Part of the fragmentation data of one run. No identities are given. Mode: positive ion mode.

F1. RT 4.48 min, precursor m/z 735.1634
379.076 / 999, 285.079 / 252, 380.084 / 230, 356.903 / 135, 680.035 / 122, 315.992 / 120, 361.128 / 110, 381.074 / 108, 293.205 / 106, 679.138 / 105, 284.109 / 101, 332.126 / 101, 515.954 / 99, 607.072 / 99

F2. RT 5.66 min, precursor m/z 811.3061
425.138 / 999, 426.145 / 306, 410.169 / 159, 426.204 / 145, 109.068 / 143, 596.897 / 124, 384.166 / 122, 647.606 / 120, 473.023 / 114, 240.909 / 112, 603.159 / 110, 544.613 / 108, 223.206 / 105, 426.298 / 105

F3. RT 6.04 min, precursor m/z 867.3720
453.168 / 999, 454.171 / 271, 437.194 / 162, 334.115 / 99, 384.237 / 99, 455.166 / 98, 457.189 / 98, 174.053 / 93, 773.052 / 76, 325.372 / 67, 286.888 / 66, 556.124 / 65, 765.003 / 65, 606.551 / 64

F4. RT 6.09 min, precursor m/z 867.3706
453.166 / 999, 454.168 / 359, 455.166 / 154, 437.193 / 46, 456.171 / 39, 418.853 / 22, 453.937 / 21, 454.674 / 21, 605.539 / 21, 455.223 / 20

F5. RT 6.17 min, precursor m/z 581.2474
437.193 / 999, 438.191 / 146, 166.099 / 143, 159.058 / 56, 147.003 / 54, 391.940 / 53, 392.893 / 52, 185.023 / 45, 273.985 / 43, 108.009 / 42, 168.080 / 41, 461.097 / 40, 473.041 / 40, 483.352 / 40

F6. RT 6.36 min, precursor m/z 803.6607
184.072 / 999, 437.278 / 168, 96.045 / 164, 480.067 / 141, 129.099 / 128, 400.932 / 126, 177.015 / 122, 186.081 / 115, 803.652 / 115, 145.035 / 113, 265.137 / 109, 126.052 / 106, 137.063 / 106, 553.061 / 106

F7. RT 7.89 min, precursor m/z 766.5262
184.073 / 999, 467.373 / 239, 186.076 / 231, 185.077 / 223, 762.615 / 184, 627.530 / 172, 203.178 / 160, 577.515 / 152, 164.006 / 144, 628.535 / 142, 196.002 / 136, 417.195 / 130, 165.012 / 128, 749.651 / 126

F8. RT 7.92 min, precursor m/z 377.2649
184.069 / 999, 134.997 / 699, 99.056 / 669, 196.102 / 659, 196.030 / 629, 264.263 / 609, 262.035 / 529, 209.102 / 519, 86.090 / 509, 269.005 / 480, 191.123 / 460, 321.214 / 460, 209.128 / 450, 311.256 / 340

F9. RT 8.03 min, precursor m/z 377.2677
182.081 / 999, 377.267 / 570, 280.147 / 423, 184.078 / 411, 223.123 / 374, 159.068 / 368, 269.088 / 362, 98.982 / 337, 84.077 / 331, 123.846 / 306, 375.343 / 300, 122.111 / 294, 321.144 / 294, 262.155 / 282

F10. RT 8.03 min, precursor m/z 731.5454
377.268 / 999, 184.072 / 861, 378.268 / 213, 379.277 / 53, 185.078 / 47, 98.980 / 38, 86.095 / 36, 375.187 / 31, 377.118 / 29, 591.572 / 24, 375.300 / 24, 124.998 / 23, 76.892 / 22, 186.083 / 21

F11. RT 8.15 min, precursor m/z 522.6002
522.600 / 999, 89.058 / 110, 441.821 / 105, 244.928 / 104, 151.011 / 97, 292.065 / 97, 452.012 / 96, 374.168 / 89, 520.568 / 88, 423.385 / 83, 473.209 / 81, 394.348 / 75, 252.957 / 72, 184.071 / 70

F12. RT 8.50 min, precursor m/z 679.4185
679.417 / 999, 518.486 / 162, 184.074 / 145, 264.266 / 140, 551.316 / 121, 162.050 / 117, 323.181 / 105, 56.974 / 103, 164.076 / 101, 664.454 / 100, 138.052 / 95, 219.170 / 94, 325.278 / 90, 535.477 / 87

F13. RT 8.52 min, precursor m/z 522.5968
522.597 / 999, 383.348 / 180, 379.283 / 135, 425.405 / 86, 241.051 / 84, 270.310 / 84, 352.355 / 84, 385.356 / 84, 109.103 / 82, 296.995 / 82, 384.354 / 82, 264.264 / 80, 216.065 / 78, 419.269 / 78

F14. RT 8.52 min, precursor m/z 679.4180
679.416 / 999, 325.215 / 251, 184.073 / 180, 110.069 / 178, 677.488 / 175, 144.060 / 166, 213.109 / 158, 204.084 / 153, 151.007 / 151, 398.334 / 149, 149.127 / 142, 606.558 / 142, 677.405 / 133, 371.788 / 131

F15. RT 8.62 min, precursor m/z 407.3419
407.341 / 999, 182.083 / 150, 184.070 / 130, 195.089 / 78, 264.268 / 71, 196.093 / 63, 362.153 / 61, 146.023 / 50, 264.134 / 50, 262.048 / 49, 331.213 / 47, 107.086 / 45, 87.019 / 45, 266.277 / 45

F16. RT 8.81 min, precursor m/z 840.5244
184.073 / 999, 782.566 / 155, 838.664 / 129, 265.253 / 116, 578.516 / 112, 194.181 / 99, 580.535 / 97, 840.528 / 86, 264.265 / 82, 780.588 / 81, 577.515 / 78, 749.498 / 74, 164.006 / 72, 785.575 / 72

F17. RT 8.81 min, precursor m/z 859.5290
184.073 / 999, 599.502 / 388, 603.533 / 358, 600.490 / 285, 674.603 / 249, 676.633 / 212, 283.022 / 187, 578.516 / 187, 675.632 / 187, 519.541 / 182, 186.078 / 176, 856.507 / 162, 185.077 / 160, 577.537 / 157

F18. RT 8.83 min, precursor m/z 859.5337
184.071 / 999, 599.498 / 302, 283.016 / 177, 603.539 / 172, 600.512 / 152, 857.693 / 148, 95.090 / 130, 306.980 / 130, 579.531 / 124, 577.520 / 120, 856.676 / 115, 50.955 / 102, 204.091 / 102, 321.310 / 101

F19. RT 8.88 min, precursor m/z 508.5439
508.547 / 999, 256.267 / 229, 105.069 / 161, 184.069 / 142, 296.157 / 138, 505.358 / 133, 116.106 / 119, 256.302 / 119, 465.732 / 119, 319.312 / 112, 446.791 / 112, 182.117 / 107, 430.310 / 107, 283.318 / 105

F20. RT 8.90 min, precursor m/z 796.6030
184.073 / 999, 794.603 / 536, 608.560 / 218, 741.549 / 178, 782.563 / 178, 792.599 / 161, 381.013 / 154, 599.519 / 154, 740.520 / 154, 285.935 / 152, 323.324 / 147, 142.018 / 145, 760.591 / 145, 793.301 / 142

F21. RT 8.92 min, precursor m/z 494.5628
494.566 / 999, 277.215 / 110, 184.071 / 108, 492.352 / 108, 183.110 / 98, 276.696 / 87, 239.135 / 85, 183.081 / 84, 251.044 / 84, 281.252 / 82, 210.078 / 78, 242.281 / 78, 441.194 / 76, 457.293 / 76

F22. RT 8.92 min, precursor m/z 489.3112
489.313 / 999, 95.083 / 156, 97.100 / 135, 219.053 / 119, 210.220 / 117, 427.272 / 117, 293.150 / 115, 114.090 / 113, 337.224 / 113, 145.101 / 105, 397.286 / 103, 390.190 / 96, 450.989 / 94, 360.151 / 88

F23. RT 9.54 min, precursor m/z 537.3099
537.308 / 999, 299.305 / 231, 264.268 / 224, 253.134 / 160, 282.279 / 158, 107.082 / 155, 166.045 / 153, 265.279 / 144, 120.081 / 140, 302.298 / 135, 390.335 / 131, 223.140 / 129, 268.300 / 129, 503.036 / 129

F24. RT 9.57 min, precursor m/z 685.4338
685.436 / 999, 523.472 / 169, 339.283 / 146, 351.269 / 144, 164.008 / 127, 385.168 / 121, 184.073 / 119, 608.380 / 119, 586.298 / 115, 498.272 / 113, 109.099 / 111, 155.084 / 111, 213.115 / 111, 187.089 / 109

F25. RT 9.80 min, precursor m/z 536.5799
536.581 / 999, 495.301 / 802, 496.304 / 387, 121.061 / 160, 493.543 / 155, 259.125 / 147, 282.281 / 135, 281.291 / 133, 264.264 / 131, 284.354 / 131, 494.814 / 126, 149.047 / 124, 184.982 / 122, 340.134 / 120

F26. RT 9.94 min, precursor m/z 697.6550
360.320 / 999, 184.074 / 462, 597.492 / 221, 694.630 / 183, 598.488 / 136, 361.330 / 127, 561.481 / 115, 185.074 / 112, 447.445 / 105, 522.881 / 101, 93.066 / 94, 117.084 / 91, 124.071 / 87, 124.996 / 87

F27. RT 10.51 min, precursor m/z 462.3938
462.390 / 999, 173.070 / 373, 402.383 / 373, 419.325 / 346, 328.185 / 330, 97.096 / 308, 459.468 / 302, 420.349 / 297, 244.030 / 292, 184.879 / 286, 363.176 / 281, 421.357 / 275, 421.192 / 259, 287.140 / 248

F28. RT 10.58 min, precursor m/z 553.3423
497.283 / 999, 550.630 / 399, 498.281 / 331, 551.628 / 163, 441.320 / 128, 442.244 / 121, 278.280 / 118, 441.226 / 102, 282.305 / 96, 183.081 / 94, 298.339 / 89, 501.068 / 87, 509.551 / 86, 133.080 / 84

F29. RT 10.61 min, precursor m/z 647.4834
264.266 / 999, 645.472 / 626, 647.479 / 495, 644.602 / 237, 333.205 / 190, 211.207 / 185, 335.216 / 170, 516.225 / 158, 110.075 / 156, 262.257 / 156, 318.140 / 154, 282.272 / 147, 614.616 / 147, 171.809 / 140

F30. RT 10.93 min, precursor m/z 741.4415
741.443 / 999, 603.538 / 653, 461.205 / 601, 184.070 / 545, 738.538 / 468, 616.491 / 438, 615.492 / 353, 121.098 / 311, 164.011 / 271, 739.541 / 222, 738.654 / 199, 95.085 / 185, 576.508 / 175, 145.997 / 173

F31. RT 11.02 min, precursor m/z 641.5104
641.511 / 999, 341.285 / 178, 493.363 / 173, 508.539 / 165, 265.237 / 160, 510.552 / 158, 282.313 / 155, 547.483 / 143, 579.507 / 133, 371.224 / 128, 327.339 / 123, 254.277 / 118, 319.304 / 111, 376.934 / 111

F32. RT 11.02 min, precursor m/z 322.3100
322.311 / 999, 237.055 / 122, 221.102 / 109, 190.934 / 103, 98.059 / 100, 110.055 / 98, 89.091 / 95, 251.221 / 92, 121.074 / 88, 250.254 / 88, 185.112 / 86, 279.125 / 82, 217.033 / 80, 218.194 / 80

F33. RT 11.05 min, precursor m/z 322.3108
322.310 / 999, 320.171 / 155, 110.055 / 134, 111.072 / 97, 157.076 / 96, 184.979 / 94, 140.110 / 93, 124.073 / 91, 159.959 / 91, 223.105 / 87, 146.076 / 85, 275.144 / 85, 180.138 / 84, 207.119 / 82

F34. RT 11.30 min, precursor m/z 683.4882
615.497 / 999, 616.502 / 512, 210.117 / 210, 681.638 / 174, 139.075 / 171, 318.311 / 159, 240.133 / 157, 619.537 / 154, 243.227 / 147, 293.192 / 147, 616.588 / 147, 152.032 / 145, 617.499 / 145, 104.010 / 140

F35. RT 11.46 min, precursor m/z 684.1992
615.500 / 999, 355.066 / 514, 359.028 / 362, 431.079 / 260, 360.030 / 258, 616.501 / 258, 429.088 / 246, 239.094 / 227, 617.489 / 213, 247.253 / 192, 225.040 / 178, 356.077 / 175, 167.050 / 173, 137.097 / 170

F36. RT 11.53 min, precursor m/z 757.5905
184.073 / 999, 755.658 / 121, 757.592 / 114, 107.082 / 102, 754.573 / 96, 605.404 / 93, 643.496 / 85, 185.074 / 82, 597.490 / 80, 136.940 / 77, 159.043 / 77, 574.490 / 75, 312.342 / 74, 753.560 / 74

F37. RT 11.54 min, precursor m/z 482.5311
482.533 / 999, 480.553 / 765, 254.283 / 377, 464.523 / 239, 258.286 / 191, 255.288 / 186, 259.285 / 174, 256.262 / 159, 58.037 / 147, 242.282 / 130, 296.291 / 124, 89.056 / 121, 444.203 / 119, 217.048 / 115

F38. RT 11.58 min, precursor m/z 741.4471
741.447 / 999, 164.006 / 528, 601.518 / 307, 461.211 / 263, 602.522 / 250, 599.488 / 195, 184.073 / 180, 598.483 / 165, 575.509 / 160, 576.509 / 152, 599.529 / 141, 739.505 / 137, 537.520 / 132, 463.222 / 123

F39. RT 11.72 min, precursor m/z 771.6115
771.609 / 999, 184.071 / 397, 468.379 / 212, 489.348 / 197, 125.001 / 182, 244.057 / 180, 111.116 / 175, 502.884 / 170, 515.371 / 170, 632.907 / 159, 577.520 / 154, 701.628 / 154, 268.813 / 152, 563.534 / 149

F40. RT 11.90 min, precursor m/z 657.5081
657.505 / 999, 319.231 / 162, 197.022 / 110, 375.238 / 104, 103.075 / 100, 321.250 / 93, 93.074 / 87, 390.328 / 86, 320.221 / 85, 379.830 / 85, 391.955 / 85, 399.377 / 85, 473.849 / 83, 189.168 / 80

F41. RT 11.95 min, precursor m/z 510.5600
510.560 / 999, 508.579 / 672, 256.269 / 258, 469.370 / 142, 493.568 / 127, 254.282 / 124, 248.170 / 108, 228.229 / 107, 257.270 / 103, 230.134 / 102, 90.979 / 97, 135.004 / 97, 258.279 / 96, 156.172 / 93

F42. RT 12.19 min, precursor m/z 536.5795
536.576 / 999, 284.298 / 221, 282.277 / 141, 283.282 / 113, 492.547 / 109, 85.101 / 92, 281.298 / 90, 264.270 / 86, 520.584 / 86, 534.624 / 83, 107.965 / 82, 268.297 / 78, 166.891 / 77, 283.322 / 76

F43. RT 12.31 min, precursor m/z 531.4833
531.485 / 999, 158.968 / 172, 365.051 / 141, 283.274 / 139, 120.045 / 126, 226.964 / 126, 90.977 / 122, 236.877 / 120, 340.186 / 115, 91.051 / 109, 176.058 / 109, 529.326 / 109, 254.044 / 107, 285.033 / 107

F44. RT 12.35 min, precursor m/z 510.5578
508.575 / 999, 508.541 / 636, 510.558 / 519, 254.245 / 410, 282.280 / 376, 492.545 / 360, 256.259 / 296, 282.314 / 280, 240.266 / 246, 284.295 / 214, 465.527 / 202, 286.310 / 194, 258.273 / 182, 254.279 / 172

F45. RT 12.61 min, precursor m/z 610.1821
355.069 / 999, 285.010 / 639, 299.061 / 558, 356.067 / 455, 418.994 / 416, 239.095 / 411, 221.087 / 410, 286.009 / 349, 415.038 / 338, 149.044 / 289, 281.048 / 245, 283.040 / 243, 358.073 / 237, 167.055 / 234

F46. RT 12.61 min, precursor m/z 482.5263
480.551 / 999, 482.529 / 566, 286.307 / 155, 254.282 / 144, 258.281 / 124, 259.286 / 111, 326.361 / 111, 298.905 / 96, 147.033 / 95, 142.157 / 93, 226.252 / 93, 413.761 / 93, 151.148 / 91, 270.307 / 90

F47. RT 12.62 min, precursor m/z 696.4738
560.499 / 999, 561.505 / 628, 694.618 / 234, 562.510 / 142, 102.066 / 84, 159.087 / 79, 599.508 / 77, 561.247 / 74, 245.226 / 68, 479.433 / 68, 247.256 / 62, 454.422 / 60, 372.350 / 58, 185.103 / 57

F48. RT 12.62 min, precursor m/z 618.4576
560.499 / 999, 561.507 / 507, 615.592 / 154, 137.107 / 141, 293.050 / 139, 320.309 / 137, 283.264 / 131, 561.011 / 127, 309.280 / 125, 221.161 / 122, 82.954 / 114, 265.725 / 114, 218.919 / 112, 292.278 / 110

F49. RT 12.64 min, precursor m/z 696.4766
560.503 / 999, 561.505 / 308, 562.508 / 148, 694.621 / 95, 561.573 / 88, 629.507 / 67, 350.141 / 47, 692.664 / 47, 309.334 / 46, 312.288 / 45, 226.949 / 44, 216.929 / 43, 234.151 / 42, 352.149 / 42

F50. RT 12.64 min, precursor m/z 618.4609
560.502 / 999, 561.506 / 470, 264.273 / 243, 176.070 / 168, 562.522 / 157, 615.126 / 154, 168.065 / 152, 358.068 / 152, 381.211 / 147, 158.970 / 140, 383.002 / 131, 80.944 / 124, 299.065 / 124, 376.082 / 122

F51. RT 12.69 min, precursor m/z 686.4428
561.502 / 999, 560.498 / 797, 317.204 / 228, 256.260 / 213, 109.100 / 176, 135.114 / 171, 520.498 / 169, 275.337 / 164, 310.308 / 153, 385.103 / 153, 240.112 / 150, 615.752 / 150, 205.107 / 148, 562.500 / 148

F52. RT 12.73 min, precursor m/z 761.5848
184.072 / 999, 226.948 / 187, 757.596 / 180, 623.500 / 148, 645.535 / 133, 88.080 / 91, 562.484 / 90, 138.137 / 83, 560.497 / 83, 618.751 / 83, 147.014 / 81, 157.147 / 80, 164.005 / 80, 758.606 / 80

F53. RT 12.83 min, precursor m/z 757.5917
184.072 / 999, 757.590 / 209, 577.507 / 98, 578.522 / 98, 320.232 / 92, 573.490 / 90, 205.137 / 89, 476.097 / 89, 90.978 / 88, 184.112 / 88, 219.045 / 88, 418.340 / 88, 574.473 / 82, 755.683 / 82

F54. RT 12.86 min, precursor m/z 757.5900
184.072 / 999, 757.593 / 440, 146.983 / 189, 184.098 / 157, 102.073 / 134, 755.673 / 126, 164.007 / 119, 167.982 / 108, 169.192 / 100, 517.526 / 99, 471.368 / 97, 382.959 / 93, 226.111 / 91, 270.929 / 90

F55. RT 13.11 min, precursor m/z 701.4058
184.072 / 999, 701.408 / 193, 124.996 / 151, 339.285 / 126, 462.208 / 103, 164.008 / 97, 117.052 / 95, 314.976 / 92, 158.962 / 90, 226.958 / 89, 301.105 / 85, 406.101 / 85, 345.187 / 81, 503.292 / 80

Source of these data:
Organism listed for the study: Homo sapiens
MS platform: maXis
Study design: Cultured microbial communities from cystic fibrosis sputum were grown in tubes and sectioned along an oxygen gradient. Tubes were treated with antibiotics (tobramycin) or left untreated, and sections were profiled by LC-MS.
Preparation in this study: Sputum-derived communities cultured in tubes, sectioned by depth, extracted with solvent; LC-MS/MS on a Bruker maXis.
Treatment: tobramycin
Material: sputum culture section
Project: 3D WinCF Tubes
Tags: cystic fibrosis
Accession: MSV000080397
